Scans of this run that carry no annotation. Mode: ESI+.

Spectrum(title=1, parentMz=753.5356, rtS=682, mz=np.array([117.0981, 175.1400, 389.2562, 424.2814, 438.2932, 447.2964, 453.2980, 467.3150, 482.3179, 505.3378, 511.3393, 563.3804, 679.4642, 706.1560, 706.4887, 709.4789, 737.5065, 750.1848, 750.5154, 750.8520, 751.0084, 751.5123]), intensity=np.array([52, 37, 29, 28, 29, 35, 32, 28, 30, 27, 28, 27, 27, 35, 50, 28, 28, 57, 100, 56, 27, 26]))

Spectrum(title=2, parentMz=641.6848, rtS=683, mz=np.array([87.0519, 133.0917, 157.1295, 380.2525, 409.2704, 447.2948, 453.3047, 460.3075, 467.3189, 489.3262, 496.3405, 518.3466, 519.3472, 525.3527, 526.3463, 533.3499, 540.3692, 554.3616, 635.4240, 637.4182, 639.3965, 641.6852]), intensity=np.array([4, 5, 7, 4, 5, 5, 4, 5, 5, 4, 6, 6, 5, 9, 8, 4, 4, 4, 5, 5, 4, 100]))

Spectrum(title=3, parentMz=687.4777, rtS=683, mz=np.array([99.0886, 117.0980, 380.2521, 389.2525, 409.2715, 438.2912, 447.2979, 467.3139, 467.8168, 496.3329, 496.8316, 505.3407, 525.3603, 554.3771, 563.3817, 621.4210, 670.4589, 679.4706, 685.4609, 685.7095, 685.9610, 687.4766]), intensity=np.array([11, 20, 10, 16, 18, 22, 18, 14, 10, 11, 11, 15, 11, 10, 14, 10, 9, 13, 18, 25, 21, 100]))

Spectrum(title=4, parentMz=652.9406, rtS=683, mz=np.array([89.0676, 117.0976, 133.0921, 175.1405, 389.2564, 393.2083, 438.2958, 438.7964, 467.3120, 489.3277, 496.3331, 511.8481, 518.3459, 519.3309, 525.3588, 525.8539, 554.3784, 563.3746, 576.3846, 621.4167, 649.4266, 652.9413]), intensity=np.array([6, 7, 8, 6, 6, 6, 7, 5, 6, 5, 10, 5, 9, 6, 8, 6, 8, 7, 9, 8, 6, 100]))

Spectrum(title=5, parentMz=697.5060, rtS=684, mz=np.array([117.0983, 175.1397, 233.1797, 380.2504, 389.2568, 409.2734, 438.2923, 447.2975, 467.3118, 496.3330, 496.8376, 505.3401, 525.3537, 554.3750, 563.3837, 621.4222, 679.4635, 681.4662, 694.9823, 695.2307, 695.4799, 695.7321]), intensity=np.array([100, 74, 42, 53, 77, 86, 82, 92, 89, 68, 42, 85, 53, 42, 88, 80, 60, 44, 39, 66, 67, 64]))

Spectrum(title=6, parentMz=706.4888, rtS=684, mz=np.array([117.0976, 175.1390, 186.1302, 371.2446, 380.2509, 389.2551, 409.2717, 409.7739, 438.2930, 438.7949, 447.2965, 467.3128, 467.8149, 496.3343, 496.8361, 505.3382, 525.3551, 554.3763, 563.3794, 621.4218, 679.4646, 706.4896]), intensity=np.array([4, 3, 3, 3, 5, 6, 6, 3, 7, 4, 7, 8, 3, 6, 4, 6, 5, 3, 5, 6, 7, 100]))

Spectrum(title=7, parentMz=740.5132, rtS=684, mz=np.array([117.0979, 402.2653, 409.2714, 431.2835, 433.2812, 438.2948, 447.2954, 460.3073, 467.3147, 489.3254, 518.3488, 547.3716, 621.4207, 679.4656, 720.8322, 721.1655, 721.5004, 721.8345, 723.4904, 736.8469, 737.5062, 740.5134]), intensity=np.array([6, 5, 5, 5, 5, 6, 4, 5, 7, 5, 4, 5, 4, 5, 12, 14, 10, 6, 4, 5, 6, 100]))

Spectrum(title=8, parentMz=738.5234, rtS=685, mz=np.array([117.0978, 175.1382, 375.2389, 409.2737, 431.2853, 433.2811, 438.2940, 447.2940, 467.3114, 489.3287, 491.3237, 496.3320, 621.4187, 679.4612, 720.8317, 721.1608, 723.4910, 735.5051, 735.8401, 736.1727, 736.5087, 736.8427]), intensity=np.array([18, 12, 10, 10, 14, 12, 14, 10, 11, 12, 11, 10, 11, 10, 20, 18, 12, 100, 100, 75, 40, 14]))

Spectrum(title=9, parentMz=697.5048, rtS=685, mz=np.array([117.0982, 157.1288, 175.1378, 233.1811, 380.2505, 389.2542, 409.2706, 438.2917, 447.2978, 467.3133, 496.3340, 505.3379, 525.3552, 554.3789, 563.3782, 621.4205, 678.2097, 679.4645, 694.9830, 695.2307, 695.4810, 695.7297]), intensity=np.array([77, 40, 57, 52, 58, 65, 87, 71, 91, 100, 69, 63, 54, 43, 67, 66, 42, 68, 49, 75, 75, 46]))

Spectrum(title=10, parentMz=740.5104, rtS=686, mz=np.array([117.0975, 175.1385, 389.2525, 402.2614, 409.2697, 431.2827, 438.2906, 447.2938, 460.3025, 467.3106, 489.3224, 496.3320, 505.3374, 547.3630, 607.4028, 621.4174, 679.4586, 720.8297, 721.1600, 721.4965, 737.5012, 740.5096]), intensity=np.array([7, 4, 4, 4, 5, 4, 6, 4, 7, 7, 5, 5, 5, 4, 4, 5, 5, 11, 8, 6, 5, 100]))

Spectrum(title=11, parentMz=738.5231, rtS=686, mz=np.array([117.0973, 157.1264, 175.1389, 233.1797, 375.2376, 380.2481, 402.2614, 431.2835, 438.2914, 447.2942, 460.3004, 467.3084, 489.3264, 525.3516, 563.3806, 621.4182, 720.8282, 723.4863, 735.5026, 735.8365, 736.1711, 736.5047]), intensity=np.array([27, 20, 20, 19, 19, 22, 19, 22, 26, 26, 30, 26, 29, 20, 20, 22, 26, 22, 99, 100, 79, 43]))

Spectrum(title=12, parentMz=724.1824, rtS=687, mz=np.array([117.0976, 389.2520, 409.2712, 438.2903, 447.2950, 467.3125, 505.3351, 563.3773, 679.4601, 706.1523, 706.4872, 706.8203, 720.8275, 721.1612, 721.4963, 721.8297, 722.1672, 722.2289, 722.4924]), intensity=np.array([4, 4, 5, 6, 5, 4, 4, 4, 5, 17, 16, 8, 68, 100, 67, 35, 13, 4, 8]))

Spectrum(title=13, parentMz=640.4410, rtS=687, mz=np.array([87.0502, 133.0924, 431.2849, 438.2867, 447.2913, 465.2759, 467.3141, 475.2929, 489.3181, 496.3353, 497.3305, 505.3249, 518.3483, 525.3504, 525.8491, 534.3383, 554.3704, 563.3748, 593.3878, 612.4110, 621.4147, 637.9296]), intensity=np.array([54, 49, 56, 67, 92, 51, 100, 54, 58, 51, 65, 63, 57, 49, 61, 60, 67, 79, 73, 70, 64, 73]))

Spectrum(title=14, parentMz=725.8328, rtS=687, mz=np.array([117.0964, 380.2482, 389.2539, 409.2688, 438.2889, 447.2952, 467.3105, 496.3307, 496.8329, 505.3360, 525.3506, 554.3685, 563.3776, 621.4168, 679.4589, 706.1511, 706.4841, 706.8200, 707.1534, 722.1624, 722.4894, 725.8320]), intensity=np.array([6, 7, 8, 9, 11, 10, 10, 8, 6, 7, 6, 4, 8, 7, 8, 29, 29, 20, 7, 6, 6, 100]))

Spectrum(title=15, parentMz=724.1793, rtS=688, mz=np.array([117.0970, 389.2526, 409.2697, 438.2894, 447.2933, 467.3126, 496.3323, 505.3347, 525.3521, 563.3765, 621.4180, 679.4595, 706.1500, 706.4844, 706.8170, 720.8262, 721.1606, 721.4940, 721.8308, 722.1649, 722.2311, 722.4874]), intensity=np.array([6, 6, 7, 8, 7, 10, 6, 7, 5, 6, 7, 7, 20, 19, 8, 65, 100, 68, 34, 12, 5, 8]))

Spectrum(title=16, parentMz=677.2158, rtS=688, mz=np.array([117.0960, 380.2516, 410.2649, 417.2670, 438.2905, 439.2823, 447.2940, 467.3121, 496.3309, 505.3322, 525.8594, 526.3454, 555.3635, 563.3768, 583.4003, 641.4315, 674.4448, 674.7002, 674.9496, 675.2014, 675.4437, 677.2101]), intensity=np.array([45, 31, 37, 43, 50, 30, 30, 43, 48, 38, 28, 28, 43, 32, 37, 28, 56, 80, 100, 43, 43, 66]))

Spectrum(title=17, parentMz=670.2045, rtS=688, mz=np.array([158.9706, 175.1385, 226.9571, 389.2523, 409.2688, 438.2912, 447.2888, 467.3068, 504.3305, 525.3514, 554.3692, 591.3943, 652.9397, 666.7050, 666.9443, 667.1108, 667.1970, 667.4490, 667.6978, 667.9485, 668.2013, 670.2059]), intensity=np.array([6, 6, 6, 5, 5, 7, 6, 6, 6, 9, 8, 6, 7, 12, 54, 6, 99, 85, 48, 21, 7, 100]))

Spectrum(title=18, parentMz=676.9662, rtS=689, mz=np.array([117.0971, 133.0908, 389.2503, 409.2692, 410.2633, 438.2915, 439.2795, 467.3127, 468.3039, 496.3318, 525.3529, 533.3491, 554.3718, 583.3895, 584.3833, 612.4175, 674.4448, 674.6951, 674.9534, 675.2061, 675.4546, 676.9608]), intensity=np.array([60, 40, 49, 50, 39, 40, 38, 52, 60, 58, 38, 40, 45, 51, 48, 41, 61, 100, 74, 60, 73, 76]))

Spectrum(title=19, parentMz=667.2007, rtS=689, mz=np.array([117.0971, 175.1388, 226.9545, 233.1810, 409.2720, 417.2636, 417.7727, 438.2901, 446.2873, 447.2989, 475.3105, 496.3354, 504.3292, 533.3513, 554.3718, 591.3970, 652.4413, 663.6948, 663.9464, 664.1919, 664.4426, 667.1978]), intensity=np.array([17, 11, 9, 8, 10, 8, 8, 9, 12, 8, 10, 10, 9, 7, 8, 10, 8, 22, 30, 20, 9, 100]))

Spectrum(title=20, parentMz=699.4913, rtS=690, mz=np.array([99.0862, 117.0971, 175.1387, 186.1288, 233.1788, 351.2302, 380.2491, 389.2543, 409.2704, 438.2902, 438.7939, 447.2944, 467.3108, 467.8166, 496.3329, 496.8386, 505.3357, 525.3530, 554.3723, 563.3773, 621.4196, 679.4635]), intensity=np.array([27, 88, 54, 28, 26, 28, 51, 60, 65, 80, 28, 100, 74, 29, 65, 27, 81, 56, 32, 73, 88, 75]))

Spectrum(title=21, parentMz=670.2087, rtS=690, mz=np.array([117.0977, 389.2517, 409.2718, 446.2859, 475.3105, 496.3291, 496.8305, 505.3380, 525.3505, 562.3728, 612.4167, 666.4594, 666.7059, 666.9479, 667.1973, 667.4470, 667.7009, 667.9518, 668.1238, 668.2012, 668.4565, 670.2090]), intensity=np.array([5, 5, 5, 6, 5, 6, 5, 5, 7, 5, 5, 6, 7, 61, 100, 78, 52, 24, 5, 9, 8, 94]))

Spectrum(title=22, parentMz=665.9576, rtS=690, mz=np.array([117.0976, 158.9692, 226.9563, 388.2497, 389.2538, 447.2913, 475.3079, 496.3271, 496.8333, 504.3318, 504.8360, 518.3406, 525.3514, 525.8578, 554.3776, 583.3898, 637.4130, 663.4481, 663.6981, 663.9485, 664.1934, 665.9645]), intensity=np.array([31, 29, 35, 27, 24, 26, 40, 23, 23, 31, 23, 25, 49, 26, 38, 26, 27, 74, 100, 70, 48, 88]))

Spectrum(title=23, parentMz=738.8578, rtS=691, mz=np.array([117.0974, 175.1384, 380.2499, 389.2519, 402.2609, 409.2691, 431.2841, 433.2786, 438.2894, 447.2958, 460.3033, 467.3104, 489.3236, 496.3307, 518.3478, 563.3779, 607.4041, 621.4208, 665.4487, 679.4612, 723.4906, 736.4913]), intensity=np.array([82, 61, 54, 56, 54, 53, 66, 61, 72, 75, 100, 71, 54, 51, 68, 54, 50, 64, 49, 68, 61, 49]))

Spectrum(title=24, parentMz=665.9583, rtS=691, mz=np.array([117.0968, 158.9697, 175.1370, 186.1288, 226.9563, 389.2506, 417.2665, 438.2915, 447.2932, 467.3073, 467.8156, 496.3304, 504.3334, 525.3547, 562.3771, 583.3980, 663.4396, 663.6951, 663.9449, 664.1987, 664.4467, 665.9586]), intensity=np.array([31, 31, 34, 30, 48, 34, 35, 46, 42, 35, 36, 35, 29, 35, 29, 40, 81, 100, 94, 42, 33, 77]))

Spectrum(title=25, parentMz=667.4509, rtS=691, mz=np.array([226.9561, 380.2497, 389.2500, 417.2676, 424.2706, 431.2800, 438.2920, 446.2883, 467.3144, 475.3080, 496.3326, 504.3243, 525.3553, 533.3499, 554.3725, 583.3914, 591.3949, 612.4124, 621.4114, 663.9498, 664.4401, 667.4501]), intensity=np.array([11, 7, 7, 9, 7, 8, 10, 8, 9, 12, 9, 11, 10, 7, 10, 7, 8, 8, 9, 11, 9, 100]))

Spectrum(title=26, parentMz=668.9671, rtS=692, mz=np.array([158.9701, 226.9568, 409.2652, 417.2666, 438.2873, 438.7870, 475.3126, 504.3289, 505.3310, 525.3562, 613.4096, 665.9554, 666.2073, 666.4583, 666.7148, 666.9461, 667.2005, 667.4479]), intensity=np.array([4, 7, 4, 4, 5, 4, 6, 5, 4, 5, 4, 14, 17, 16, 9, 69, 100, 76]))

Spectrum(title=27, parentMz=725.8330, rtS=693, mz=np.array([117.0966, 175.1387, 186.1285, 380.2484, 389.2532, 409.2684, 438.2897, 438.7924, 447.2940, 467.3114, 467.8130, 496.3318, 496.8349, 505.3355, 525.3517, 554.3723, 563.3773, 621.4183, 679.4599, 706.1514, 706.4863, 725.8335]), intensity=np.array([4, 4, 4, 5, 5, 7, 9, 4, 8, 8, 4, 8, 4, 6, 5, 4, 5, 6, 7, 5, 7, 100]))

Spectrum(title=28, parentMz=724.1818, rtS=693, mz=np.array([117.0971, 175.1385, 186.1289, 380.2485, 389.2537, 409.2700, 438.2885, 447.2945, 467.3112, 467.8125, 496.3317, 505.3362, 525.3531, 554.3738, 563.3766, 621.4188, 679.4607, 706.1503, 706.4893, 720.8253, 721.1615, 721.4951]), intensity=np.array([39, 34, 33, 42, 53, 51, 57, 60, 63, 42, 60, 48, 46, 32, 35, 60, 52, 32, 36, 63, 100, 79]))

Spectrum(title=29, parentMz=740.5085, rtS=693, mz=np.array([117.0971, 175.1381, 373.2388, 402.2598, 409.2699, 431.2829, 433.2781, 438.2914, 447.2939, 460.3039, 467.3105, 489.3229, 496.3318, 505.3355, 518.3436, 525.3514, 621.4186, 665.4405, 679.4620, 723.4890, 737.4995, 740.5090]), intensity=np.array([5, 3, 3, 3, 4, 4, 4, 4, 4, 4, 5, 4, 4, 3, 4, 3, 3, 3, 4, 3, 6, 100]))

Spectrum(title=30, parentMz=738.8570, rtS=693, mz=np.array([117.0974, 175.1381, 380.2484, 389.2532, 402.2617, 409.2706, 431.2836, 438.2912, 447.2964, 460.3034, 467.3099, 489.3238, 491.3211, 496.3323, 505.3327, 518.3461, 547.3615, 563.3776, 665.4461, 679.4601, 736.4883, 736.7455]), intensity=np.array([100, 85, 65, 65, 78, 89, 100, 83, 90, 98, 74, 83, 63, 73, 77, 80, 61, 65, 71, 88, 63, 65]))

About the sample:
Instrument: impact
Sample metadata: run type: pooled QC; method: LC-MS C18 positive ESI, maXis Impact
